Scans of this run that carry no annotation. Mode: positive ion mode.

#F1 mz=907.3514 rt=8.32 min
DOMINANT (above 60% of base peak): 907.3511
MINOR (5-25%): 119.0888 / 198.9768 / 259.1674 / 739.4315 / 739.4702
TRACE (below 5%): 370.1666 / 529.0881 / 573.0607 / 740.4670

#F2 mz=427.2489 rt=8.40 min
DOMINANT (above 60% of base peak): 198.9920 / 229.0012 / 232.9951 / 247.0132
MAJOR (25-60%): 197.0125 / 213.0059 / 214.9875 / 231.0193 / 265.0738 / 427.2483

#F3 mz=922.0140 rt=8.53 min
DOMINANT (above 60% of base peak): 922.0110
MINOR (5-25%): 111.1193 / 177.0898 / 285.8137 / 287.1899 / 408.8631 / 467.0887 / 537.4841 / 677.9879 / 722.4509

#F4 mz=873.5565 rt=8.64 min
DOMINANT (above 60% of base peak): 873.5596
MINOR (5-25%): 631.3187 / 632.3396 / 645.3436
TRACE (below 5%): 145.0558 / 237.1074 / 299.2583 / 444.2473 / 551.5103 / 617.3253

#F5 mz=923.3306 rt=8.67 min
DOMINANT (above 60% of base peak): 531.1696 / 923.3280
MINOR (5-25%): 532.1757
TRACE (below 5%): 99.0321 / 393.1587 / 523.4777 / 533.1664 / 537.4789 / 789.9929 / 902.3419

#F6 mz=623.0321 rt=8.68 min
DOMINANT (above 60% of base peak): 540.0051 / 623.0315
MAJOR (25-60%): 393.9695 / 475.9932 / 477.9886 / 558.0155
MINOR (5-25%): 331.9526 / 413.9774 / 415.9708 / 455.9853

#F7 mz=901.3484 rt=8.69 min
DOMINANT (above 60% of base peak): 99.0295 / 119.0885
MAJOR (25-60%): 393.1574 / 783.2656 / 901.3547
MINOR (5-25%): 219.1749 / 315.1130 / 391.1211 / 491.1740 / 824.2970

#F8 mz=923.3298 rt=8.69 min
DOMINANT (above 60% of base peak): 923.3343
MAJOR (25-60%): 415.1795 / 529.3196 / 531.1712 / 532.1701
MINOR (5-25%): 416.1852 / 417.1729 / 523.4653 / 528.3071 / 564.2437

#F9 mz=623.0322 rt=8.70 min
DOMINANT (above 60% of base peak): 540.0059 / 623.0316
MAJOR (25-60%): 393.9698 / 475.9928 / 477.9879 / 558.0149
MINOR (5-25%): 331.9532 / 413.9753 / 415.9699 / 455.9859

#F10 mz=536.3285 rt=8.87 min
DOMINANT (above 60% of base peak): 253.0415 / 309.1042 / 365.1660
MINOR (5-25%): 147.1179 / 254.0455 / 271.0515 / 282.2777 / 310.1074 / 366.1707 / 421.2251

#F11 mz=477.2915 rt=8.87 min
DOMINANT (above 60% of base peak): 253.0425
MAJOR (25-60%): 309.1014
MINOR (5-25%): 177.0142 / 254.0500 / 271.0558 / 310.1064 / 365.1697 / 366.1736
TRACE (below 5%): 147.1192 / 383.1794

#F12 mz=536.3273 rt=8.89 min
DOMINANT (above 60% of base peak): 253.0421 / 309.1027 / 365.1652
MAJOR (25-60%): 282.2799 / 366.1697
MINOR (5-25%): 254.0457 / 281.2914 / 310.1100 / 383.1821 / 421.2263

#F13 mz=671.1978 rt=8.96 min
DOMINANT (above 60% of base peak): 467.1069
MINOR (5-25%): 468.1112 / 469.1032
TRACE (below 5%): 128.1450 / 172.1190 / 237.9952 / 252.0089 / 282.0397 / 403.1624 / 470.1053

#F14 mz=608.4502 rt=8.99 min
DOMINANT (above 60% of base peak): 138.0932 / 238.1440
MINOR (5-25%): 101.0249 / 122.1054 / 138.0598 / 139.1115 / 149.0755 / 167.1087 / 194.1542 / 239.1453

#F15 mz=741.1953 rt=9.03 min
DOMINANT (above 60% of base peak): 299.0598
MAJOR (25-60%): 167.0554 / 198.9718 / 225.0444 / 239.0953 / 300.0593 / 359.0290 / 523.4647 / 739.4449
MINOR (5-25%): 355.0635

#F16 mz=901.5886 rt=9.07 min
DOMINANT (above 60% of base peak): 901.5888
MINOR (5-25%): 645.3438
TRACE (below 5%): 299.2569 / 300.2594 / 313.2728 / 538.4913 / 631.3259 / 646.3486 / 659.3615 / 660.3647

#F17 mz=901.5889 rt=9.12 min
DOMINANT (above 60% of base peak): 901.5885
MINOR (5-25%): 645.3477
TRACE (below 5%): 299.2565 / 313.2747 / 314.2794 / 537.4862 / 538.4910 / 646.3472 / 659.3625 / 660.3599

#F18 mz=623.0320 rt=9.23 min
DOMINANT (above 60% of base peak): 540.0051 / 623.0328
MAJOR (25-60%): 393.9692 / 477.9894 / 558.0161
MINOR (5-25%): 413.9753 / 415.9712 / 455.9883 / 475.9928 / 541.0111

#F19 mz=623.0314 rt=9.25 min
DOMINANT (above 60% of base peak): 540.0049 / 623.0318
MAJOR (25-60%): 393.9702 / 477.9874 / 558.0161
MINOR (5-25%): 331.9530 / 413.9788 / 415.9704 / 455.9865 / 475.9944

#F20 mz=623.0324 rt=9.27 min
DOMINANT (above 60% of base peak): 540.0055 / 623.0323
MAJOR (25-60%): 477.9891 / 558.0173
MINOR (5-25%): 393.9690 / 413.9752 / 415.9715 / 455.9873 / 475.9910 / 541.0095

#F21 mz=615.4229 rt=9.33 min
DOMINANT (above 60% of base peak): 615.4212
MAJOR (25-60%): 393.2944
MINOR (5-25%): 177.0550 / 245.1141 / 246.1160 / 394.3028 / 409.2993
TRACE (below 5%): 123.1198 / 263.1378 / 571.4276

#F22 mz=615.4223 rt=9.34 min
DOMINANT (above 60% of base peak): 615.4239
MAJOR (25-60%): 177.0516 / 245.1161 / 393.2982
MINOR (5-25%): 246.1172 / 263.1237 / 394.3015 / 409.2851 / 515.3785
TRACE (below 5%): 395.3053

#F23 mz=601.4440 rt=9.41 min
DOMINANT (above 60% of base peak): 601.4433
MAJOR (25-60%): 599.4321
MINOR (5-25%): 124.0860 / 153.1072 / 237.1055 / 555.4564 / 556.4459 / 599.3735 / 599.5380
TRACE (below 5%): 345.0466

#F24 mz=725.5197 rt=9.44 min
DOMINANT (above 60% of base peak): 725.5156
MAJOR (25-60%): 469.2798
MINOR (5-25%): 299.2547 / 355.2772 / 470.2724 / 483.2881 / 495.2690 / 497.3087 / 551.3411 / 551.5023

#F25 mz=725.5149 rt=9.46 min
DOMINANT (above 60% of base peak): 725.5145
MINOR (5-25%): 285.2305 / 299.2603 / 313.2679 / 469.2668 / 497.2981 / 551.3262 / 551.5036 / 559.4109 / 685.4346

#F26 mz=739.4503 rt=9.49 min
DOMINANT (above 60% of base peak): 198.9753
MAJOR (25-60%): 523.4697 / 739.4438
MINOR (5-25%): 209.0737 / 237.1151 / 273.1808 / 313.2726 / 461.2228 / 524.4673 / 737.4418

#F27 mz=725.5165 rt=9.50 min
DOMINANT (above 60% of base peak): 725.5168
MAJOR (25-60%): 469.2765
MINOR (5-25%): 470.2859 / 483.2870 / 495.2661 / 497.3048 / 551.5060 / 685.4369
TRACE (below 5%): 97.0326 / 313.2636

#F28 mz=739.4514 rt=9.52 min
DOMINANT (above 60% of base peak): 198.9756
MAJOR (25-60%): 523.4683 / 739.4539
MINOR (5-25%): 195.0020 / 216.9863 / 285.2385 / 323.1489 / 524.4739 / 551.5059 / 552.5074

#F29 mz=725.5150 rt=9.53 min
DOMINANT (above 60% of base peak): 725.5176
MAJOR (25-60%): 469.2737 / 551.4991
MINOR (5-25%): 285.2420 / 313.2745 / 448.2926 / 470.2729 / 495.2544 / 551.3260 / 685.4219

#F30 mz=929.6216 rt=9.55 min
DOMINANT (above 60% of base peak): 929.6234
MINOR (5-25%): 314.2780 / 645.3383
TRACE (below 5%): 195.0055 / 299.2576 / 565.5207 / 566.5302 / 646.3456 / 659.3762 / 660.3877

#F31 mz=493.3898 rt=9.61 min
DOMINANT (above 60% of base peak): 149.0978
MINOR (5-25%): 111.0465 / 121.1038 / 131.0875 / 150.1028 / 223.0972 / 318.7924 / 334.8035 / 336.7983 / 381.7946

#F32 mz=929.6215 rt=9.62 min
DOMINANT (above 60% of base peak): 929.6218
MINOR (5-25%): 299.2582 / 645.3501
TRACE (below 5%): 300.2559 / 341.3090 / 342.3117 / 615.5835 / 646.3526 / 659.3699 / 687.3922

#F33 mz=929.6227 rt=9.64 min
DOMINANT (above 60% of base peak): 929.6168
MINOR (5-25%): 109.1013 / 110.1139 / 127.0431 / 275.1261 / 299.2507 / 303.0316 / 342.2943 / 565.5295 / 645.3456

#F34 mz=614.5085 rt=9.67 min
DOMINANT (above 60% of base peak): 614.5151
MAJOR (25-60%): 219.1746
MINOR (5-25%): 163.1165 / 183.0588 / 259.1660 / 260.1706 / 324.1072 / 336.1173 / 388.1530 / 406.0849

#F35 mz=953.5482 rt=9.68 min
DOMINANT (above 60% of base peak): 563.2257
MAJOR (25-60%): 163.1108 / 564.2289 / 619.2870 / 675.3533 / 731.4193
MINOR (5-25%): 415.1760 / 620.3052 / 676.3529 / 732.4199

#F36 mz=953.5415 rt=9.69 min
DOMINANT (above 60% of base peak): 563.2295
MAJOR (25-60%): 163.1127 / 619.2888 / 675.3561
MINOR (5-25%): 149.0607 / 415.1725 / 564.2342 / 620.2983 / 676.3537 / 731.4196

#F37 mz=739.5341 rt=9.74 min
DOMINANT (above 60% of base peak): 739.5316
MINOR (5-25%): 198.9731 / 299.2579 / 483.2930 / 497.3120 / 523.4738
TRACE (below 5%): 109.1011 / 461.3076 / 484.2966 / 524.4778

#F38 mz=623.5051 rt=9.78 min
DOMINANT (above 60% of base peak): 229.1582 / 247.1685 / 275.1621 / 540.0057
MAJOR (25-60%): 149.0988 / 191.1082 / 201.1644 / 257.1529 / 477.9872 / 517.4603

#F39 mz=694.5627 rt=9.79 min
DOMINANT (above 60% of base peak): 132.1045 / 523.4730 / 551.5026
MAJOR (25-60%): 524.4801
MINOR (5-25%): 95.0887 / 109.0937 / 109.1075 / 537.4832 / 552.5029 / 553.5165

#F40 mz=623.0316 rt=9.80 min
DOMINANT (above 60% of base peak): 539.9999 / 623.0266
MAJOR (25-60%): 275.1612 / 477.9787 / 558.0136
MINOR (5-25%): 229.1563 / 247.1622 / 393.9670 / 455.9860 / 475.9894

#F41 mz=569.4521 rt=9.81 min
DOMINANT (above 60% of base peak): 567.4374
MINOR (5-25%): 106.0559 / 123.0445 / 283.2859 / 310.3111 / 311.3188 / 312.2559 / 312.3213 / 514.3976 / 569.4528

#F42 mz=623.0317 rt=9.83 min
DOMINANT (above 60% of base peak): 540.0062 / 623.0335
MAJOR (25-60%): 477.9857 / 558.0164
MINOR (5-25%): 229.1591 / 331.9534 / 393.9713 / 455.9833 / 475.9922 / 541.0039

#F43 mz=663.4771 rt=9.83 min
DOMINANT (above 60% of base peak): 663.4798
MINOR (5-25%): 383.1350 / 419.3097 / 420.3039 / 439.2031 / 495.2585 / 496.2581 / 531.3266 / 552.3424 / 587.3931

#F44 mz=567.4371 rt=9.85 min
DOMINANT (above 60% of base peak): 567.4382
MAJOR (25-60%): 282.2805
MINOR (5-25%): 283.2821 / 310.3087 / 311.3155
TRACE (below 5%): 149.0948 / 185.1179 / 195.1016 / 281.2979 / 327.3330

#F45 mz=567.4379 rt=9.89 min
DOMINANT (above 60% of base peak): 567.4408
MINOR (5-25%): 195.1023 / 281.2990 / 282.2742 / 299.3056 / 309.3205 / 310.3090 / 311.3068 / 445.3668 / 467.3520

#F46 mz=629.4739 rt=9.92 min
DOMINANT (above 60% of base peak): 629.4735
TRACE (below 5%): 175.0723 / 233.1499 / 249.1452 / 260.1347 / 261.1421 / 377.1883 / 393.2959 / 583.4321 / 627.4574

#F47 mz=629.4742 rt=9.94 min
DOMINANT (above 60% of base peak): 629.4752
MINOR (5-25%): 249.1461 / 503.3673
TRACE (below 5%): 193.1596 / 261.1469 / 377.1903 / 393.2978 / 394.3010 / 417.2939 / 527.3667

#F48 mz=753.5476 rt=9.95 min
DOMINANT (above 60% of base peak): 583.4338 / 753.5514
MAJOR (25-60%): 584.4318 / 585.4449
MINOR (5-25%): 190.9014 / 299.2590 / 483.2922 / 497.3080 / 511.3193 / 583.3857

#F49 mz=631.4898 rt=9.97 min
DOMINANT (above 60% of base peak): 631.4888
MAJOR (25-60%): 629.4757
MINOR (5-25%): 197.0677 / 207.1019 / 249.1499 / 250.1504 / 401.1080 / 503.3697
TRACE (below 5%): 569.4074 / 573.3894

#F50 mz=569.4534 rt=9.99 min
DOMINANT (above 60% of base peak): 569.4515
MINOR (5-25%): 211.1261 / 282.2804 / 310.3046 / 467.3500 / 567.4468
TRACE (below 5%): 153.0603 / 210.1173 / 311.3251 / 312.3297

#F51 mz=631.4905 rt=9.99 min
DOMINANT (above 60% of base peak): 629.4747 / 631.4871
MINOR (5-25%): 135.0746 / 175.0739 / 220.1163 / 249.1481 / 261.1389 / 336.1821 / 377.1906 / 385.1814

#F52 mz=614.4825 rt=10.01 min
DOMINANT (above 60% of base peak): 614.4824
MINOR (5-25%): 130.1001 / 177.0925 / 252.1617 / 282.2824 / 284.7760 / 295.1427 / 363.2187 / 423.2551 / 549.4485

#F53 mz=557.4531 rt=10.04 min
DOMINANT (above 60% of base peak): 557.4510
MINOR (5-25%): 181.0870 / 223.0658
TRACE (below 5%): 124.0918 / 191.1128 / 209.0766 / 264.8538 / 291.1566 / 295.1163 / 465.2373

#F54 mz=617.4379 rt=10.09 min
DOMINANT (above 60% of base peak): 549.4473
MAJOR (25-60%): 550.4434 / 614.4786 / 615.5668
MINOR (5-25%): 126.0322 / 299.2631 / 475.9996 / 540.0067 / 615.4700 / 617.4443

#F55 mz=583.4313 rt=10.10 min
DOMINANT (above 60% of base peak): 209.1172 / 284.2904 / 583.4235
MAJOR (25-60%): 223.0525 / 229.1153 / 282.2724 / 483.3357 / 498.3726 / 499.3616 / 581.4241

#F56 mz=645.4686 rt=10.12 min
DOMINANT (above 60% of base peak): 543.4022 / 645.4678
MAJOR (25-60%): 544.4067 / 643.4505
MINOR (5-25%): 223.0973 / 251.1250 / 499.3460 / 500.3398 / 514.3630 / 545.4024

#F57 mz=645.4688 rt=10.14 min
DOMINANT (above 60% of base peak): 543.4014
MAJOR (25-60%): 544.4050 / 645.4710
MINOR (5-25%): 223.0959 / 251.1281 / 499.3387 / 514.3642 / 515.3724 / 545.4089 / 643.4548

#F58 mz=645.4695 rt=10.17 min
DOMINANT (above 60% of base peak): 543.3989
MAJOR (25-60%): 645.4747
MINOR (5-25%): 223.0984 / 251.1246 / 499.3444 / 514.3607 / 544.3995 / 587.5532 / 643.4489 / 643.5660

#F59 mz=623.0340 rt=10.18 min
DOMINANT (above 60% of base peak): 540.0044 / 623.0320
MAJOR (25-60%): 393.9699 / 558.0179
MINOR (5-25%): 331.9525 / 413.9715 / 455.9818 / 475.9904 / 477.9860 / 541.0062

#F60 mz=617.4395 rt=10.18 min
DOMINANT (above 60% of base peak): 614.4824
MAJOR (25-60%): 549.4517 / 615.4822
MINOR (5-25%): 361.1993 / 362.1987 / 540.0030 / 550.4359 / 551.4832 / 613.4824 / 615.5768

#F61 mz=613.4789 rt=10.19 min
DOMINANT (above 60% of base peak): 613.4796
MINOR (5-25%): 361.1991
TRACE (below 5%): 362.2056 / 544.4310 / 557.4088 / 558.4208 / 585.4520 / 586.4401

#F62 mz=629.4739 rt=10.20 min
DOMINANT (above 60% of base peak): 629.4722
MINOR (5-25%): 193.0833 / 311.1826 / 325.1261 / 377.1926 / 379.2159 / 563.4484 / 573.4111 / 574.4119 / 627.4537

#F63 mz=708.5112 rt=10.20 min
DOMINANT (above 60% of base peak): 495.2647 / 551.3284 / 607.3914
MAJOR (25-60%): 496.2677 / 552.3289 / 608.3943 / 663.4550
MINOR (5-25%): 439.2023 / 553.3370 / 664.4592

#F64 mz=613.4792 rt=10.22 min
DOMINANT (above 60% of base peak): 613.4790
MINOR (5-25%): 361.1966 / 557.4180
TRACE (below 5%): 362.1921 / 543.4370 / 544.4285 / 557.3607 / 558.4172 / 559.4157 / 585.4549

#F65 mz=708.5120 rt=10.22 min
DOMINANT (above 60% of base peak): 495.2640 / 551.3265 / 607.3898
MAJOR (25-60%): 496.2671 / 552.3301 / 608.3923 / 663.4525
MINOR (5-25%): 439.2007 / 553.3336 / 664.4550

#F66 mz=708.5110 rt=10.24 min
DOMINANT (above 60% of base peak): 495.2643 / 551.3268 / 607.3890
MAJOR (25-60%): 496.2668 / 552.3306 / 608.3928 / 663.4523
MINOR (5-25%): 439.2017 / 553.3342 / 664.4568

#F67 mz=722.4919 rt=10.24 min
DOMINANT (above 60% of base peak): 551.3256 / 685.4346
MAJOR (25-60%): 495.2632 / 607.3884
MINOR (5-25%): 439.2005 / 496.2670 / 552.3297 / 608.3922 / 663.4498 / 664.4551

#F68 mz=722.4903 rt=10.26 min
DOMINANT (above 60% of base peak): 685.4343
MAJOR (25-60%): 495.2639 / 551.3271 / 607.3888
MINOR (5-25%): 439.2003 / 496.2665 / 552.3309 / 608.3915 / 663.4518 / 664.4564

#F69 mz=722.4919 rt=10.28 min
DOMINANT (above 60% of base peak): 685.4349
MAJOR (25-60%): 495.2645 / 551.3273 / 607.3892
MINOR (5-25%): 439.2012 / 496.2662 / 552.3292 / 608.3948 / 663.4513 / 686.4383

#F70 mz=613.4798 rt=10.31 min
DOMINANT (above 60% of base peak): 613.4803
MAJOR (25-60%): 557.4149
MINOR (5-25%): 239.0869 / 391.3107 / 543.4370 / 558.4219 / 611.5194
TRACE (below 5%): 471.3238 / 544.4532 / 559.4100

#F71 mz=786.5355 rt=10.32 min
DOMINANT (above 60% of base peak): 124.0894
MINOR (5-25%): 125.0892 / 495.2620 / 551.3259 / 607.3914 / 608.3895
TRACE (below 5%): 123.0995 / 439.2057 / 552.3231 / 563.4490

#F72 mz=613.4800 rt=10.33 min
DOMINANT (above 60% of base peak): 613.4815
MINOR (5-25%): 247.1327 / 391.3242 / 543.4373 / 557.4241 / 558.4216
TRACE (below 5%): 219.0987 / 239.0860 / 283.1127 / 323.1418

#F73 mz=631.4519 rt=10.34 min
DOMINANT (above 60% of base peak): 563.4582
MAJOR (25-60%): 564.4772
MINOR (5-25%): 123.0797 / 208.1105 / 461.4003 / 476.2313 / 559.4295 / 565.4758 / 622.0272 / 629.4706

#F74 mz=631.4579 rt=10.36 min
DOMINANT (above 60% of base peak): 563.4638
MAJOR (25-60%): 564.4639
MINOR (5-25%): 137.0613 / 329.1315 / 425.2008 / 565.4664 / 622.0184 / 629.3930 / 629.4717 / 629.5694

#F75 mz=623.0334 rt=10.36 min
DOMINANT (above 60% of base peak): 540.0039 / 623.0334
MAJOR (25-60%): 477.9829
MINOR (5-25%): 351.9630 / 393.9688 / 413.9741 / 457.9832 / 475.9863 / 558.0132 / 563.4626

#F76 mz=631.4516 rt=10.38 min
DOMINANT (above 60% of base peak): 563.4614 / 564.4621
MINOR (5-25%): 123.0438 / 209.0814 / 237.1113 / 299.2497 / 565.4632 / 622.0239 / 623.0281 / 629.4941

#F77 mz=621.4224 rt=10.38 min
DOMINANT (above 60% of base peak): 540.0041
MAJOR (25-60%): 393.9685 / 475.9963 / 477.9878 / 558.0148 / 618.5040
MINOR (5-25%): 331.9484 / 415.9719 / 455.9790 / 619.5087

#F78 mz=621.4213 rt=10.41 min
DOMINANT (above 60% of base peak): 540.0034 / 618.5034
MAJOR (25-60%): 477.9847 / 558.0181
MINOR (5-25%): 393.9669 / 413.9750 / 455.9891 / 475.9855 / 563.4659 / 619.5010

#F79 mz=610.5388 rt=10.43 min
DOMINANT (above 60% of base peak): 193.1241 / 249.1832 / 277.1812 / 519.4852
MAJOR (25-60%): 165.1266 / 175.1151 / 184.8854 / 191.1038 / 361.2040 / 517.4547

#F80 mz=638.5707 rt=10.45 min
DOMINANT (above 60% of base peak): 517.4594 / 518.4562
MINOR (5-25%): 165.1281 / 179.1093 / 191.1078 / 247.1627 / 265.1759 / 282.2755 / 335.2224 / 519.4726

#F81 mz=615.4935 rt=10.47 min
DOMINANT (above 60% of base peak): 613.4781 / 615.4940
MINOR (5-25%): 455.3810
TRACE (below 5%): 181.0832 / 361.2018 / 363.2164 / 456.3911 / 557.4017 / 559.5156 / 613.4003

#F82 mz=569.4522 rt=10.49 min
DOMINANT (above 60% of base peak): 569.4526
TRACE (below 5%): 135.1195 / 177.0909 / 193.1249 / 283.2729 / 313.2669 / 317.1758 / 514.3831 / 567.4274 / 567.4932

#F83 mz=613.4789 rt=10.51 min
DOMINANT (above 60% of base peak): 613.4801
MAJOR (25-60%): 455.3873
MINOR (5-25%): 181.0822 / 456.3866 / 557.4119 / 611.5419
TRACE (below 5%): 182.0852 / 363.2098 / 541.3823 / 559.5100

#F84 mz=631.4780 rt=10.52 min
DOMINANT (above 60% of base peak): 563.4635 / 629.4749
MAJOR (25-60%): 539.4388 / 570.4654 / 585.4857 / 586.4850
MINOR (5-25%): 473.3969 / 564.4720 / 569.4503 / 613.4899

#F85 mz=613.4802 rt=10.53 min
DOMINANT (above 60% of base peak): 613.4781
MAJOR (25-60%): 455.3864
MINOR (5-25%): 181.0836 / 456.3870 / 556.4111
TRACE (below 5%): 123.0458 / 310.3083 / 361.1968 / 455.3166 / 557.4379

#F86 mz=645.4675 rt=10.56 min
DOMINANT (above 60% of base peak): 577.4783
MAJOR (25-60%): 578.4860
MINOR (5-25%): 153.0965 / 163.0001 / 193.0799 / 225.0847 / 263.1269 / 579.4930 / 643.4445 / 643.5961

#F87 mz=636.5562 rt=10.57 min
DOMINANT (above 60% of base peak): 165.0916
MAJOR (25-60%): 211.0979
MINOR (5-25%): 137.0993 / 163.1107 / 166.0941 / 212.1025 / 229.1627 / 247.1688 / 275.1639 / 517.4558

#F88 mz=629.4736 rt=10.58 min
DOMINANT (above 60% of base peak): 629.4739
MINOR (5-25%): 539.4455 / 540.4382 / 563.4521 / 585.4927 / 586.4847
TRACE (below 5%): 210.0798 / 328.3239 / 564.4645 / 585.4441

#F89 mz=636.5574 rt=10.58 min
DOMINANT (above 60% of base peak): 165.0927
MINOR (5-25%): 137.0997 / 166.0948 / 211.0959 / 247.1694 / 275.1612 / 517.4623 / 577.4760
TRACE (below 5%): 149.0971 / 191.1027

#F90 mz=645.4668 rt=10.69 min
DOMINANT (above 60% of base peak): 577.4774
MAJOR (25-60%): 578.4854
MINOR (5-25%): 299.2559 / 579.4853
TRACE (below 5%): 313.2789 / 321.2365 / 335.2574 / 529.3848 / 580.4957 / 629.4922

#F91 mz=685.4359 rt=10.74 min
DOMINANT (above 60% of base peak): 685.4351
MINOR (5-25%): 132.9876 / 518.4519 / 614.5049 / 683.3941
TRACE (below 5%): 191.0855 / 215.9652 / 237.1549 / 309.2724 / 519.3842

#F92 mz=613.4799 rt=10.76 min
DOMINANT (above 60% of base peak): 613.4780
TRACE (below 5%): 181.0780 / 361.1977 / 362.2012 / 363.2106 / 455.3742 / 527.3436 / 527.3738 / 585.4377 / 611.5145

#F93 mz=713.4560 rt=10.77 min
DOMINANT (above 60% of base peak): 195.0017 / 577.4827
MINOR (5-25%): 164.0112 / 225.2185 / 299.2559 / 313.2698 / 523.4351 / 523.4802 / 578.4880 / 609.3911

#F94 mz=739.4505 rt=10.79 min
DOMINANT (above 60% of base peak): 198.9731
MAJOR (25-60%): 739.4490
MINOR (5-25%): 216.9846 / 251.0897 / 267.1132 / 401.1867 / 461.2232 / 483.2074 / 489.2597 / 523.4745

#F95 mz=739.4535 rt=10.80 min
DOMINANT (above 60% of base peak): 198.9738
MAJOR (25-60%): 739.4509
MINOR (5-25%): 163.0785 / 216.9835 / 267.1354 / 295.1472 / 381.1838 / 461.2331 / 523.4933 / 737.4860

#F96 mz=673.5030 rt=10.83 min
DOMINANT (above 60% of base peak): 627.4598
MAJOR (25-60%): 628.4578
MINOR (5-25%): 120.9714 / 181.0893 / 509.4601 / 629.4064 / 629.4625 / 631.4874 / 673.4968
TRACE (below 5%): 311.1522

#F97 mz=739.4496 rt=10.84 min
DOMINANT (above 60% of base peak): 198.9767
MAJOR (25-60%): 739.4502
MINOR (5-25%): 170.9713 / 174.0179 / 216.9848 / 261.0368 / 523.4785 / 577.4872 / 737.4144 / 737.4863

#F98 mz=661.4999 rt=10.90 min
DOMINANT (above 60% of base peak): 661.4994
TRACE (below 5%): 319.1839 / 409.2176 / 410.2211 / 591.4917 / 633.4648

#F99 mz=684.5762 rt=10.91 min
DOMINANT (above 60% of base peak): 183.0629
MAJOR (25-60%): 435.3520 / 453.3480
MINOR (5-25%): 149.0978 / 193.0878 / 198.0735 / 415.2796 / 454.3543 / 546.9878 / 593.4755

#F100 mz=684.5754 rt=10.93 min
DOMINANT (above 60% of base peak): 615.4914
MAJOR (25-60%): 407.3172 / 453.3647 / 454.3534
MINOR (5-25%): 269.1239 / 295.1509 / 311.1462 / 351.1833 / 393.1514 / 509.1721

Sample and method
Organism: Bacillus subtilis
Mass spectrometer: maXis
Run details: strain: EA-CB0015; genotype: morphotype T
Title: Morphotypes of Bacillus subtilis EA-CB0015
